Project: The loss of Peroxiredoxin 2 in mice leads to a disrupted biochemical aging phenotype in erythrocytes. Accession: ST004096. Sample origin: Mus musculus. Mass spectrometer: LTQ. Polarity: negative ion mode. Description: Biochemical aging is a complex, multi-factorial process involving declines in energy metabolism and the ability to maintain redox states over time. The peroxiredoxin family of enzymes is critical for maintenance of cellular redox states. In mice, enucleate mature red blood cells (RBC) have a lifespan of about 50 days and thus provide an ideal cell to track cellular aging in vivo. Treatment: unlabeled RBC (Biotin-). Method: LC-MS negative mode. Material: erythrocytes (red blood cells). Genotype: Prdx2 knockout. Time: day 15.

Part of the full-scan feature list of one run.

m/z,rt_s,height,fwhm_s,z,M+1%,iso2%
436.8,45,3.6e3,3,-,-,-
364.7,45,2.5e3,3,-,-,-
216.1,45,1.8e3,2,-,-,-
542.9,45,1.7e3,2,-,-,-
220.1,46,1.1e4,3,-,-,-
427.8,46,7.9e3,3,-,-,-
393.1,46,5.8e3,3,-,-,-
376.9,46,5.3e3,3,-,-,-
661.3,46,3.9e3,2,-,-,-
379.9,46,3.5e3,2,-,-,-
401.1,46,3.2e3,2,-,-,-
402.0,46,2.5e3,3,-,-,-
195.1,46,2.2e3,4,-,-,-
476.0,46,2.1e3,3,-,-,-
379.2,46,2.1e3,3,-,-,-
310.3,46,2.0e3,2,-,-,-
326.2,46,1.8e3,1,-,-,-
597.1,46,1.5e3,2,-,-,-
479.8,46,8.7e3,2,-,-,-
338.1,46,8.1e3,3,1,20,-
290.2,46,6.6e3,2,-,-,-
309.2,46,5.6e3,2,-,-,-
403.8,46,4.3e3,3,-,-,-
191.1,46,3.9e3,5,-,-,-
635.0,46,2.9e3,3,-,-,-
176.1,46,2.9e3,3,-,-,-
325.3,46,2.0e3,3,-,-,-
456.4,46,2.0e3,3,-,-,-
405.9,46,1.6e3,2,-,-,-
114.2,47,8.8e3,3,-,-,-
501.3,47,4.7e3,4,-,-,-
111.3,47,4.0e3,7,-,-,-
304.1,47,3.7e3,3,-,-,-
156.2,47,2.6e3,17,-,-,-
416.0,47,2.4e3,3,-,-,-
204.1,47,2.0e3,3,-,-,-
400.0,47,1.1e3,3,-,-,-
254.4,47,8.1e3,8,-,-,-
335.8,47,5.6e3,2,-,-,-
140.2,47,2.8e3,7,-,-,-
